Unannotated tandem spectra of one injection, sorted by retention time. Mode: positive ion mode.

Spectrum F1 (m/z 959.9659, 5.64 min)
(959.970,100) (948.338,8) (906.957,8) (874.979,8) (844.656,9) (827.625,7) (797.279,11) (764.767,8) (711.383,7) (709.728,8)

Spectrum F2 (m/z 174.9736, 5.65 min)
(174.976,100) (157.965,11) (156.962,26) (153.020,12) (144.958,11) (138.962,11)

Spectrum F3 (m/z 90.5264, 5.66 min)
(88.913,6) (88.023,43) (79.017,100)

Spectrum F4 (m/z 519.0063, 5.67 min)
(507.495,100) (502.347,16) (499.823,13) (498.490,27) (480.490,17) (472.791,14) (197.078,13) (184.072,15) (139.118,13) (107.069,13)

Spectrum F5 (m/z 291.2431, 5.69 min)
(291.242,100) (269.211,6) (262.921,7) (252.909,7) (231.206,10) (196.146,6) (141.102,14) (121.105,14) (87.058,6) (81.069,7)

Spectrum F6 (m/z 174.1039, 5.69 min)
(156.965,100) (150.140,81) (124.974,73) (119.086,40) (83.085,46)

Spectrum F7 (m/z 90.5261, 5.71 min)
(89.022,15) (88.026,56) (79.033,17) (79.018,100) (78.900,17)

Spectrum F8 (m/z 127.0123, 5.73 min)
(107.971,100) (102.982,12) (98.491,5) (84.961,39)

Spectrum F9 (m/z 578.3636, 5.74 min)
(578.367,100) (516.799,16) (484.795,11) (467.827,13) (464.814,12) (420.790,15) (395.298,16) (292.116,11) (178.122,15) (161.118,12)

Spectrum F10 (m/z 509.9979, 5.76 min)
(507.496,100) (499.530,24) (498.496,65) (472.878,24) (468.979,25) (437.932,27) (210.049,41) (173.132,24) (133.088,28) (101.060,24)

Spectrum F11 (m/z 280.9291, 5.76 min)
(278.922,100) (270.927,49) (269.921,45) (244.908,46) (233.897,71) (230.150,46) (211.964,57) (203.046,43) (195.945,44) (184.940,69)

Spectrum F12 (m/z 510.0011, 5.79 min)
(507.491,100) (501.780,26) (498.988,39) (480.301,25) (471.142,24) (456.817,29) (445.370,32) (375.132,25) (238.120,24) (125.099,28)

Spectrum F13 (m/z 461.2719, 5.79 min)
(461.271,100) (458.780,49) (426.204,35) (405.027,45) (393.821,34) (346.847,36) (344.855,44) (314.153,45) (287.871,34) (272.125,41)

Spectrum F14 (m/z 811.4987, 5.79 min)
(811.510,100) (808.135,13) (776.967,19) (705.107,11) (653.349,13) (610.486,14) (562.098,14) (483.837,13) (429.343,12) (227.204,19)

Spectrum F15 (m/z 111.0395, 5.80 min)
(106.012,13) (103.069,5) (100.030,35) (98.090,10) (97.029,78) (89.002,10) (88.024,100) (87.004,22) (79.018,19) (74.976,15)

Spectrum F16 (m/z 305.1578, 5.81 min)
(305.156,100) (303.079,6) (300.135,2) (293.693,2) (291.083,2) (286.182,3) (264.980,6) (190.967,6)

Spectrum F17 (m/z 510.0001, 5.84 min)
(508.004,93) (507.663,45) (507.491,59) (498.495,100) (472.804,40) (429.017,39) (273.237,38) (228.087,44) (221.067,44) (147.102,43)

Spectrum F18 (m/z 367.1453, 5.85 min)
(367.146,100) (350.869,43) (349.149,33) (321.126,52) (305.199,42) (287.191,39) (261.170,28) (241.144,50) (203.084,26) (188.978,27)

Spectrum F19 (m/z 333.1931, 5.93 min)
(333.195,100) (321.689,6) (307.102,6) (289.091,6) (263.082,13) (242.113,11) (233.115,8) (227.199,50) (211.091,6) (194.079,7)

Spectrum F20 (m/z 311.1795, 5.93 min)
(311.178,100) (307.103,22) (299.909,11) (263.080,7) (245.147,7) (229.065,8) (228.201,9) (227.198,19) (220.096,45) (219.053,9)

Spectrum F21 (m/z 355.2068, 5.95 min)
(355.204,100) (352.140,5) (333.121,7) (307.109,11) (264.122,19) (255.115,4) (237.069,5) (233.122,5) (227.200,26) (90.975,5)

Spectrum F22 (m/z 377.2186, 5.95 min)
(377.221,100) (286.134,5) (277.129,10) (263.077,5) (255.118,9) (233.097,5) (228.205,6) (227.203,19) (219.053,9) (189.043,10)

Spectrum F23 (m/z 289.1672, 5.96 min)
(289.165,100) (287.194,12) (287.143,11) (269.923,18) (263.084,18) (261.871,12) (227.201,33) (199.090,21) (198.080,43) (189.078,19)

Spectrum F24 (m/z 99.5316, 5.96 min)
(97.029,73) (88.024,100) (79.018,23)

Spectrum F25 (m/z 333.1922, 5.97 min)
(333.193,100) (321.121,5) (293.916,4) (263.082,18) (242.112,7) (237.061,6) (233.104,17) (227.202,35) (193.038,4) (189.078,4)

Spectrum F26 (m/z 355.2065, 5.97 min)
(355.209,100) (307.114,7) (264.128,18) (263.081,5) (255.117,14) (227.199,14) (211.093,5) (207.054,10) (189.081,6) (189.045,5)

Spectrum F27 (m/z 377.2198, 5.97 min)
(377.220,100) (307.110,5) (277.128,10) (263.080,8) (255.120,11) (233.104,16) (228.211,5) (227.200,14) (219.057,7) (189.078,7)

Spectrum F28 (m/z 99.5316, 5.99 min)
(97.026,20) (88.023,100) (79.019,65)

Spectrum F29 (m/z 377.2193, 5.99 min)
(377.218,100) (351.136,5) (297.240,9) (277.127,9) (263.079,5) (255.115,10) (251.078,6) (233.108,7) (227.202,13) (207.053,4)

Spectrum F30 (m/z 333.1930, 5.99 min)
(333.192,100) (307.107,9) (242.108,7) (233.102,6) (227.200,10) (220.096,5) (211.086,6) (189.078,6) (189.045,5) (167.064,6)

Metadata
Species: Homo sapiens
Instrument: maXis
Extract: ethanol-water 1:1
Material: facial skin swab
Clinical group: healthy
Method: C18 reverse phase, ESI positive, maXis
Dataset: Shiseido skin samples
